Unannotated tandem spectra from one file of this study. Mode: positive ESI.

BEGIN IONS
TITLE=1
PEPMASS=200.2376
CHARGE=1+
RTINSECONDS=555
200.241 21
200.238 100
116.151 2
116.147 2
116.146 2
116.144 3
END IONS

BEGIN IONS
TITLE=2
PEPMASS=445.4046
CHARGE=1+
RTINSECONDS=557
401.165 2
224.215 3
224.212 14
224.210 4
223.210 100
223.208 55
223.205 42
153.130 4
125.098 8
121.102 2
107.089 5
107.087 3
97.108 3
97.066 4
END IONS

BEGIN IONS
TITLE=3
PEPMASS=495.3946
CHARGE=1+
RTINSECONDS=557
495.393 24
495.390 23
475.145 19
349.313 22
328.206 19
327.210 30
327.208 44
327.205 100
327.202 91
327.199 48
239.150 19
188.901 18
177.117 24
133.089 20
END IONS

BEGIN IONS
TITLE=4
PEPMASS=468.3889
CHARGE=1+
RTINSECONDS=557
468.390 9
451.372 8
451.355 9
376.192 6
284.182 14
283.203 7
283.181 17
283.179 100
283.176 70
283.173 16
177.117 7
177.113 6
134.088 8
133.089 8
END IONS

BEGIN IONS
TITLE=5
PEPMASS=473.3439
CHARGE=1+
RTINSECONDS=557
473.348 74
473.345 100
473.341 21
420.222 2
379.174 6
198.149 3
99.044 9
END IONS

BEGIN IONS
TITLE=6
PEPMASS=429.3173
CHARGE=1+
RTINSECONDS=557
429.322 100
429.318 42
429.315 14
395.162 3
369.133 3
369.130 3
347.164 2
274.204 3
185.154 3
177.001 3
174.060 4
130.134 2
109.103 4
100.931 4
END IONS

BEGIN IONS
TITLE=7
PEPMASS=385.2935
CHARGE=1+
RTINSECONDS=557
385.297 100
385.294 73
385.291 17
370.126 4
349.281 4
343.218 3
339.233 4
305.150 4
217.093 4
133.103 4
111.046 3
109.106 4
105.035 3
101.058 4
END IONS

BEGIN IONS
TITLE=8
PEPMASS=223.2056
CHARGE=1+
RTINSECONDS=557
223.208 100
153.128 2
135.118 2
125.098 10
125.096 4
121.101 2
111.081 3
109.101 3
109.065 4
105.070 2
97.066 6
97.065 5
97.063 2
95.087 3
END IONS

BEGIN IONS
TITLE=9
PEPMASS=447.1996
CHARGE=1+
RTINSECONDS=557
406.169 8
226.202 8
225.214 19
224.212 100
223.208 93
153.128 18
150.138 14
125.096 18
111.081 14
108.088 10
107.087 12
99.082 9
98.070 8
97.066 10
END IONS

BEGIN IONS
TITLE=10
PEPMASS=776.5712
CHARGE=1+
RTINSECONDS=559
776.580 19
776.576 60
776.571 100
177.110 12
135.102 12
134.090 20
133.089 50
133.087 92
133.085 16
113.134 14
111.116 14
99.120 25
99.118 23
99.117 13
END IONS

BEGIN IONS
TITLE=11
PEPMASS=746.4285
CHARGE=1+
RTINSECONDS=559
729.411 20
690.039 17
650.466 21
650.453 22
649.470 18
649.458 42
649.450 100
649.446 47
649.442 19
649.438 22
649.426 16
649.418 19
464.315 19
101.061 21
END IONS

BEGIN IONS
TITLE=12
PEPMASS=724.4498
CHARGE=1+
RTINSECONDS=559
679.165 29
645.554 24
645.502 35
645.498 44
644.518 16
644.506 23
644.502 30
644.498 100
644.494 26
644.490 21
133.089 17
133.085 18
99.118 17
99.117 23
END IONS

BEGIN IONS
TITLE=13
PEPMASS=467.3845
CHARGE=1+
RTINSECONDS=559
264.202 6
263.206 3
263.198 8
263.193 5
247.205 2
247.185 5
246.193 25
245.224 2
245.189 100
245.142 1
END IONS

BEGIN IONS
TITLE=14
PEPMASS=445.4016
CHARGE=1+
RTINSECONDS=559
224.217 2
224.215 3
224.212 14
224.210 8
224.208 3
223.210 43
223.208 100
223.205 29
153.128 3
125.100 5
125.098 16
125.096 5
111.083 4
97.066 5
END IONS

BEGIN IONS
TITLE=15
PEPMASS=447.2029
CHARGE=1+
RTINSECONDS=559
225.219 2
224.212 47
223.208 100
153.128 5
135.122 2
126.100 2
125.096 17
111.081 3
109.103 3
108.090 2
107.087 5
97.104 2
97.063 3
95.087 3
END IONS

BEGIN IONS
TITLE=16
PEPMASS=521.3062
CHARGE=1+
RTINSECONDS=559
521.312 100
521.308 59
521.301 35
500.036 50
486.322 35
372.249 39
277.145 43
239.974 30
199.055 73
170.094 41
161.137 29
143.059 32
113.062 35
101.063 37
END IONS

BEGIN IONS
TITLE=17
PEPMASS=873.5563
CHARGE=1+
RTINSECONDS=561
857.533 30
856.533 38
778.581 17
777.585 27
777.576 38
776.602 21
776.589 38
776.580 46
776.576 98
776.571 100
776.567 39
776.549 18
177.117 21
133.087 41
END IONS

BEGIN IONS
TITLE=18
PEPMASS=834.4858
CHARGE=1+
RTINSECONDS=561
834.491 35
832.511 19
817.460 26
791.927 19
738.530 27
738.508 34
737.512 28
737.508 27
737.504 100
737.499 77
571.362 19
225.131 20
117.057 21
101.060 31
END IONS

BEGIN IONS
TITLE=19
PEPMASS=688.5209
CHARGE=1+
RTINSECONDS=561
688.529 48
688.525 63
688.521 100
688.517 21
688.512 21
672.502 12
671.477 6
611.982 7
133.116 9
133.089 20
133.087 7
113.134 7
100.112 9
97.102 11
END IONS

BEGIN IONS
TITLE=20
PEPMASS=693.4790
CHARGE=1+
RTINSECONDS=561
693.489 35
693.476 100
693.472 32
691.044 17
675.468 8
652.975 6
633.990 4
585.007 2
583.953 6
572.080 8
570.120 7
535.043 7
131.069 7
END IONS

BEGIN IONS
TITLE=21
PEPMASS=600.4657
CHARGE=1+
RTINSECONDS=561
600.473 100
600.469 63
594.112 27
584.465 14
583.449 39
583.445 17
583.441 13
583.437 17
518.264 13
454.156 25
415.258 16
415.251 14
133.087 20
133.085 3
END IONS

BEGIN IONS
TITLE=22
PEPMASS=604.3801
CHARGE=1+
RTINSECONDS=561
604.387 70
604.383 100
604.379 28
336.216 22
263.170 69
263.168 60
263.165 95
207.105 22
207.103 41
177.136 29
177.132 53
177.129 94
163.080 37
163.078 37
END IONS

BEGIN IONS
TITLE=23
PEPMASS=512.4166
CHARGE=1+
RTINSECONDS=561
512.423 32
512.416 43
495.393 31
495.390 32
470.153 25
397.178 26
328.209 27
327.208 32
327.205 100
327.202 64
327.199 30
229.216 29
187.113 28
177.115 51
END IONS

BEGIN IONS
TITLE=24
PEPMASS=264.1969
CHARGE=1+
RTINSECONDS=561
264.199 48
152.074 29
138.053 33
137.052 33
137.048 100
120.047 80
END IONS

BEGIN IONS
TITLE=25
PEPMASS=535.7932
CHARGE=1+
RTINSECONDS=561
507.371 64
490.310 67
488.338 49
488.310 43
487.836 82
487.797 36
485.382 45
485.357 100
479.325 75
479.322 39
477.853 53
477.345 53
395.225 36
103.071 40
END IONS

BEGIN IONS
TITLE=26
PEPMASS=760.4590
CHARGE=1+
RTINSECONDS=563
760.468 54
760.463 28
743.451 38
508.115 23
147.082 27
133.105 26
133.091 33
122.069 25
121.066 100
105.074 28
105.072 59
105.070 38
102.071 31
100.112 29
END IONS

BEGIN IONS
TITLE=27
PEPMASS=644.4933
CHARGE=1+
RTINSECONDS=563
644.502 88
644.494 100
627.474 10
627.470 8
627.466 12
609.456 9
604.045 9
497.086 12
301.276 21
257.254 8
175.097 9
169.201 9
111.119 15
111.118 9
END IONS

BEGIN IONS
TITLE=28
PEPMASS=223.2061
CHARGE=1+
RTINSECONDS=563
223.208 100
223.205 15
167.145 11
153.130 15
149.134 6
149.132 9
136.121 6
125.100 6
125.096 6
125.094 8
105.072 17
97.066 11
97.063 6
95.087 11
END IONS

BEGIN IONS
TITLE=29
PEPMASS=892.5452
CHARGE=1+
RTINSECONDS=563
892.548 29
892.544 31
892.539 26
892.534 33
493.752 24
173.116 31
147.082 34
133.089 62
133.087 82
133.085 33
105.074 53
105.072 41
105.070 100
105.069 38
END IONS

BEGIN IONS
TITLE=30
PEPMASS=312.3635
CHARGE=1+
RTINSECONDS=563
312.384 25
312.370 21
312.367 55
312.364 100
312.361 54
END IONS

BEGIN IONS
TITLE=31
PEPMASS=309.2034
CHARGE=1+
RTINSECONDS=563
309.208 100
309.205 84
309.202 45
269.172 8
267.094 10
247.175 7
226.083 6
221.154 8
186.830 11
135.116 13
133.996 10
120.092 9
105.072 16
95.031 8
END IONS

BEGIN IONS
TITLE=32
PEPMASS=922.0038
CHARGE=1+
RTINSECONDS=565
922.016 27
922.011 100
922.006 17
838.999 9
813.350 8
749.971 11
745.119 13
717.476 8
683.500 8
628.492 10
584.583 5
309.208 13
END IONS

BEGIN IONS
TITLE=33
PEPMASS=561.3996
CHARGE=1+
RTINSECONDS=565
561.404 80
561.400 100
561.396 20
561.393 57
559.451 6
525.306 6
525.067 5
485.138 6
403.232 15
179.122 9
177.081 6
131.069 10
113.060 13
111.081 7
END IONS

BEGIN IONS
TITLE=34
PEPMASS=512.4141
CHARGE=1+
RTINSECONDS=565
512.420 53
497.397 9
496.403 5
496.393 25
495.393 100
339.297 6
327.205 11
301.276 9
258.251 5
257.249 16
200.238 7
177.119 7
135.118 5
133.089 22
END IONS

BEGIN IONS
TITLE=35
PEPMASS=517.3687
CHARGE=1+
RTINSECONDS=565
517.375 100
517.372 48
517.368 27
517.365 16
517.361 15
501.231 6
416.205 6
372.169 5
327.248 8
209.123 5
187.100 8
163.151 8
130.161 7
109.098 7
END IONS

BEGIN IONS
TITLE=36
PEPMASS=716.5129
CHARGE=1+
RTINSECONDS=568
716.519 43
716.515 31
716.511 77
714.478 24
633.024 26
165.129 26
130.163 34
130.161 84
130.159 100
130.157 24
130.155 24
129.105 70
128.146 37
107.072 24
END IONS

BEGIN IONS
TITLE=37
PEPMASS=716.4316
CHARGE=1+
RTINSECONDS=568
716.439 74
716.435 69
664.286 23
663.280 25
661.287 27
624.749 20
520.983 26
424.721 19
372.245 20
249.170 17
191.051 20
133.087 28
105.072 100
105.070 69
END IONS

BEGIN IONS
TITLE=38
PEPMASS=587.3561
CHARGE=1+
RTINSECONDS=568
475.245 17
475.238 15
475.231 11
264.171 21
263.168 90
219.142 12
208.110 14
207.103 100
189.090 7
178.132 10
177.129 99
164.081 7
163.074 13
121.068 61
END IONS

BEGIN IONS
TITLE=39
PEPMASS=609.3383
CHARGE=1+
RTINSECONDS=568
609.342 100
609.339 27
199.118 1
END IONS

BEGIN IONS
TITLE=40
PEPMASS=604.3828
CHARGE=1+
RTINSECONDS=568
604.387 93
587.356 3
532.301 5
531.299 13
475.234 17
264.168 8
263.168 51
208.107 3
207.103 28
178.134 7
177.129 100
164.081 5
163.078 47
121.066 25
END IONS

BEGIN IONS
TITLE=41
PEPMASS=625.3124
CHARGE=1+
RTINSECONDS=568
625.318 52
625.314 30
625.310 31
611.353 9
611.349 7
611.345 10
610.361 12
610.357 8
610.353 13
610.345 50
610.341 23
609.350 19
609.346 50
609.342 100
END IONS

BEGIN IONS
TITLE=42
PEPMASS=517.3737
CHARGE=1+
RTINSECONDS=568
517.379 47
517.375 13
517.372 100
517.368 89
515.325 29
500.330 25
466.972 5
452.087 9
420.196 26
363.197 24
111.083 36
109.103 44
97.104 27
END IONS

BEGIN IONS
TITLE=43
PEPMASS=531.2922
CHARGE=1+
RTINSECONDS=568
476.237 16
371.164 13
263.170 14
263.165 28
263.162 13
208.107 11
207.105 100
207.103 39
178.134 31
177.134 21
177.129 11
121.071 14
121.068 48
121.066 87
END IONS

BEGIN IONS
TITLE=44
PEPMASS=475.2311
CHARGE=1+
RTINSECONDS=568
473.359 16
473.352 27
473.348 100
473.341 55
424.115 6
411.181 11
403.121 10
398.177 13
393.166 7
345.182 6
336.323 13
322.255 13
292.003 13
175.116 19
END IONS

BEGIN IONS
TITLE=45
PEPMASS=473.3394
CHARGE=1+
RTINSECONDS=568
473.345 100
473.341 45
427.307 15
391.345 7
316.182 10
288.211 16
130.163 14
END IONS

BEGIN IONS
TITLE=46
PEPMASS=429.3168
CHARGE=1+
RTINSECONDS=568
429.322 100
429.318 95
410.294 5
395.108 4
389.203 5
369.148 6
341.215 5
311.170 4
133.087 4
103.041 2
END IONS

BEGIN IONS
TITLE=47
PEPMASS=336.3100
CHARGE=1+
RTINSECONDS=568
319.289 36
319.287 86
319.284 11
319.281 21
169.199 18
152.102 9
151.100 100
151.098 53
151.096 39
133.092 11
133.089 14
133.087 20
127.150 15
107.074 11
END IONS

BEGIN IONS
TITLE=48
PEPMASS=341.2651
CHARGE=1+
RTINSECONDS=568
341.271 54
341.268 100
341.265 24
341.154 2
END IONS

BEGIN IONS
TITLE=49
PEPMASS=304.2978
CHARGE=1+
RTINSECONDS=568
304.301 100
304.298 51
212.238 16
END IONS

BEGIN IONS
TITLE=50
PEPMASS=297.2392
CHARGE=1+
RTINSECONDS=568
297.241 100
297.238 35
279.236 11
207.217 8
123.117 10
97.102 7
END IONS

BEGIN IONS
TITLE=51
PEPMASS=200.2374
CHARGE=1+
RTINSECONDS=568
200.241 100
116.146 13
116.144 7
END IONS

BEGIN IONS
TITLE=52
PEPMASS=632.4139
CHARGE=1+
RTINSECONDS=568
632.416 53
632.412 38
632.408 28
587.996 33
121.066 100
105.072 31
END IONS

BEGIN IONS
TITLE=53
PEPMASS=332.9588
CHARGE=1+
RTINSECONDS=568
332.961 31
227.888 34
220.940 34
215.854 32
168.983 44
167.992 37
167.988 31
166.990 100
166.988 46
166.984 38
139.978 31
134.887 32
123.018 44
99.990 43
END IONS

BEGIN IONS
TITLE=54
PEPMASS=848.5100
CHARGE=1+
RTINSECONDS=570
848.519 24
848.514 55
848.510 14
830.283 11
443.141 11
441.177 12
149.098 13
133.089 41
133.087 10
115.073 18
105.075 14
105.072 100
105.070 48
105.067 14
END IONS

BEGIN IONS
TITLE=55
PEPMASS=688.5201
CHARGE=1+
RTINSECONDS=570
688.529 27
688.525 60
688.521 64
688.517 29
606.424 26
504.314 30
443.141 24
131.089 23
102.130 27
102.093 23
100.114 100
100.077 41
100.076 39
97.101 26
END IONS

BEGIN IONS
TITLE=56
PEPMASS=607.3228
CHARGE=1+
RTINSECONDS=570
607.331 33
607.327 100
607.323 36
607.320 48
589.407 5
586.124 8
562.063 7
556.111 12
545.083 9
532.287 10
524.043 14
515.049 7
219.130 20
109.068 14
END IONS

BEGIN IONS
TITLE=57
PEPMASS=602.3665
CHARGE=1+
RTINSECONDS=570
586.357 20
586.346 13
585.355 18
585.351 13
585.347 40
556.137 16
529.283 24
218.128 23
217.128 45
217.126 100
217.123 31
161.062 40
161.060 16
161.058 11
END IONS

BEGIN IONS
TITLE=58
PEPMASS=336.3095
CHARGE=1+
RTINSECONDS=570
320.293 9
319.306 18
319.289 30
301.298 21
257.246 17
151.101 14
151.100 100
151.098 90
151.096 19
133.089 14
133.087 18
133.085 42
99.117 15
97.105 20
END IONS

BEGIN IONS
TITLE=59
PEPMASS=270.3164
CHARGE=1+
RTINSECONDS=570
270.319 100
270.317 30
200.238 1
186.226 1
186.224 1
186.222 1
186.215 1
184.209 1
114.130 2
102.128 1
END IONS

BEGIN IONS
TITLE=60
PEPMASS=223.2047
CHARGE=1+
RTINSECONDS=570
195.177 29
153.128 100
125.100 65
125.096 33
109.070 36
105.074 25
97.066 42
95.053 32
END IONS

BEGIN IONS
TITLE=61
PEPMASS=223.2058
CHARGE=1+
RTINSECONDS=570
223.208 100
223.205 24
167.147 9
154.133 12
153.130 10
123.079 15
119.087 10
117.071 9
111.083 14
109.101 8
109.068 8
109.067 11
105.069 11
97.066 12
END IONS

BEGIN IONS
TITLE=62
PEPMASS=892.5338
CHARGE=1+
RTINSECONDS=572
892.544 100
892.539 28
892.534 30
797.496 30
225.134 32
131.087 48
131.073 28
131.071 27
106.075 28
105.075 31
105.072 25
105.070 89
105.069 29
105.065 66
END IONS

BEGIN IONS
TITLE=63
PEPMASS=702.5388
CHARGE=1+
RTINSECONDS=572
702.545 21
702.540 100
702.536 34
702.532 27
643.015 35
638.059 27
626.307 22
559.104 22
426.214 23
311.198 22
184.219 23
134.092 32
133.089 23
101.061 22
END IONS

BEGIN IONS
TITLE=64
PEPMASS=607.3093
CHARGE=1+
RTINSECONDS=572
607.316 100
569.087 47
568.088 42
563.319 60
555.131 47
555.038 47
526.034 37
511.444 46
475.045 58
401.150 33
321.241 57
231.127 55
217.123 70
111.083 72
END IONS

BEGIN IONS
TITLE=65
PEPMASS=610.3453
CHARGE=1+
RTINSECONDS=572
610.345 21
607.397 25
606.393 14
605.390 35
604.391 66
604.371 16
587.364 15
533.304 16
475.234 18
219.140 23
177.129 100
163.078 66
121.064 14
105.072 16
END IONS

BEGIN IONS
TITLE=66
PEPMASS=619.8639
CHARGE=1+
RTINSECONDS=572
619.873 13
619.869 26
619.865 16
617.892 12
617.884 11
543.848 9
276.155 10
272.177 14
106.077 12
106.075 18
105.074 46
105.072 52
105.070 100
105.069 24
END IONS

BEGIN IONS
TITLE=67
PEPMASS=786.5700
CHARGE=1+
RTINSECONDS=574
765.334 25
710.399 20
710.243 11
704.506 25
700.364 5
700.322 11
299.187 24
267.272 14
200.241 36
200.238 100
125.137 35
END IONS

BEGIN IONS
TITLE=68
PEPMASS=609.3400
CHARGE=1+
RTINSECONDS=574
609.346 30
609.342 100
609.339 62
607.394 2
209.137 2
177.117 1
END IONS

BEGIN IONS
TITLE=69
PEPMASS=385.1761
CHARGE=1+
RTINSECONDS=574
385.180 100
385.176 20
350.306 8
343.215 4
343.212 9
339.350 3
333.278 1
303.160 8
214.065 11
115.089 10
END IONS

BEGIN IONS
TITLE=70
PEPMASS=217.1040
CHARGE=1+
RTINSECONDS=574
217.107 100
217.105 42
217.102 37
182.977 6
156.965 7
155.092 26
138.960 21
135.931 7
134.931 15
122.961 2
113.060 6
101.061 11
END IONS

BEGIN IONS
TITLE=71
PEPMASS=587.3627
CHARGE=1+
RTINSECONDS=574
476.227 4
475.234 29
264.173 10
264.168 9
263.165 100
219.142 4
208.107 7
207.103 57
190.095 4
178.132 10
177.132 73
163.080 7
122.069 7
121.068 32
END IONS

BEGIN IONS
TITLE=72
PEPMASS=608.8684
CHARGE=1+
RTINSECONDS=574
600.868 25
528.694 10
525.987 21
134.093 27
133.103 21
133.087 29
121.068 32
106.074 34
105.074 100
105.072 46
105.070 49
105.069 25
END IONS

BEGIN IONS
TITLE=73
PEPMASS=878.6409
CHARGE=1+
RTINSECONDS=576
878.652 24
878.647 44
878.642 48
878.638 100
878.633 23
177.117 25
177.104 7
175.101 6
134.090 9
133.089 86
133.087 53
131.066 11
117.093 12
103.042 7
END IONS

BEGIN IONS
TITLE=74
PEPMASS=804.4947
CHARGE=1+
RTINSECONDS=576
804.504 31
804.500 48
804.495 52
804.491 100
804.486 45
677.317 37
581.058 39
177.115 32
121.066 25
105.080 34
105.072 60
105.070 75
105.036 25
98.919 31
END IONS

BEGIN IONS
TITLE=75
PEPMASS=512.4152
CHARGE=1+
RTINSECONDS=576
512.420 100
495.393 50
495.383 29
461.296 25
461.290 21
392.164 22
377.167 24
327.205 46
327.202 55
154.937 20
133.089 22
125.096 25
108.075 32
105.072 23
END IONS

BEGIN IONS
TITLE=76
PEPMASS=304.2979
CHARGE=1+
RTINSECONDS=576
304.301 93
304.298 100
213.243 27
212.242 22
212.240 5
131.086 49
96.091 29
END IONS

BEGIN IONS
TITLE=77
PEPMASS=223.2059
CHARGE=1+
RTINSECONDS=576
223.208 100
223.205 22
167.143 20
153.130 13
149.132 20
125.098 76
111.088 29
109.100 38
97.066 21
97.065 38
95.088 25
END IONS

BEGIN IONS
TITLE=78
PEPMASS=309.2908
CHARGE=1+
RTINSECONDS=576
309.294 100
309.291 36
309.288 50
267.293 6
253.224 1
249.262 8
249.259 15
185.214 10
184.211 9
155.145 10
151.101 4
109.101 8
99.057 10
END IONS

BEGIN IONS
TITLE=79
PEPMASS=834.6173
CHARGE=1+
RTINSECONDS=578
834.628 33
834.624 12
834.619 54
834.615 64
834.610 21
635.384 9
177.115 9
135.093 7
133.089 100
133.087 66
133.085 14
117.096 7
113.062 8
97.101 9
END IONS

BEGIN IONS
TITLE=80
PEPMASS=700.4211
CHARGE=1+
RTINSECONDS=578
700.427 34
700.423 41
544.611 41
402.759 44
269.151 33
219.128 32
147.105 32
133.089 42
131.107 38
121.066 39
121.064 35
105.074 100
105.070 68
102.071 46
END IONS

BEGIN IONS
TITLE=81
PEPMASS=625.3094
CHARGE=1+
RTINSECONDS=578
625.318 100
625.314 17
625.310 56
625.306 23
571.124 8
545.183 7
517.821 8
478.119 8
363.736 12
353.217 16
330.224 12
316.216 14
102.071 15
102.069 15
END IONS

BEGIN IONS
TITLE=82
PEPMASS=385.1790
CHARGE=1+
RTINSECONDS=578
385.183 69
385.180 100
385.176 47
385.173 26
368.311 16
343.226 19
343.224 18
343.215 19
341.218 17
341.212 20
323.295 16
187.152 43
125.978 19
104.060 34
END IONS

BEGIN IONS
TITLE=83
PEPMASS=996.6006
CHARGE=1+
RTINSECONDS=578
996.609 16
177.117 15
177.115 13
177.113 22
133.091 24
133.089 100
133.087 74
131.089 17
131.087 14
131.071 12
117.093 13
105.074 38
105.072 73
105.070 91
END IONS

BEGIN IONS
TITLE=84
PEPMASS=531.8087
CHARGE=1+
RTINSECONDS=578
531.809 13
531.806 15
529.847 6
360.204 8
296.174 7
210.118 9
140.088 6
106.077 14
106.075 12
106.072 7
105.074 41
105.072 100
105.070 92
105.069 40
END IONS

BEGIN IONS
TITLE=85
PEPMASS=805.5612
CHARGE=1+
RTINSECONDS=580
805.571 23
805.558 21
605.343 8
565.425 27
323.178 24
209.144 26
175.095 11
133.089 56
131.075 22
121.087 19
119.071 20
103.041 100
END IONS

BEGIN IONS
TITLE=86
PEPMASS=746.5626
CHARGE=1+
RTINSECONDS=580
746.569 100
705.312 3
678.938 4
548.346 8
547.340 15
547.332 11
547.303 4
374.224 5
183.215 6
134.092 13
133.091 22
133.087 37
131.071 5
115.075 4
END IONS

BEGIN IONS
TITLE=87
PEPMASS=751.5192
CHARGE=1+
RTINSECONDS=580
751.530 52
751.526 15
751.521 100
751.517 93
749.738 8
749.578 8
749.569 8
686.992 8
672.497 7
426.057 5
159.097 3
141.164 7
128.074 6
END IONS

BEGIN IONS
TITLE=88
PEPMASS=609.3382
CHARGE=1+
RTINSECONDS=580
609.346 58
609.342 100
609.339 48
609.335 16
607.405 5
607.390 3
607.386 4
607.327 3
550.064 4
455.288 3
376.916 6
251.871 2
133.091 2
125.096 5
END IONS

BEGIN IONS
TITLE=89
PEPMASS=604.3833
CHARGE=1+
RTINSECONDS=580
604.387 100
587.360 8
532.294 10
531.296 21
475.234 29
263.168 52
207.103 24
178.132 11
177.132 36
177.127 43
164.079 9
163.080 17
163.074 14
121.066 23
END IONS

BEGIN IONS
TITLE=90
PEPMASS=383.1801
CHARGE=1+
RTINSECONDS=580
383.185 100
383.182 22
383.176 17
366.294 6
343.218 7
342.217 7
342.211 7
324.142 6
222.069 9
171.014 8
166.974 12
152.031 5
142.943 8
142.940 9
END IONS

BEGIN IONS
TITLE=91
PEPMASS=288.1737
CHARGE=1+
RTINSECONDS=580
288.176 40
288.173 100
288.171 21
273.148 56
272.149 20
272.146 29
196.116 18
196.114 23
181.086 29
180.082 14
116.052 13
109.068 16
104.057 19
103.055 50
END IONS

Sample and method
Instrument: timsTOF fleX
Run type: blank
Method: timsTOF fleX
Data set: TIMSCONVERT Raw Data LC-TIMS-MS/MS MALDI-TIMS-qTOF-DD MAALDI-TIMS-qTOF-IMS
Keywords: timsconvert, penicillium, vibrio cholerae
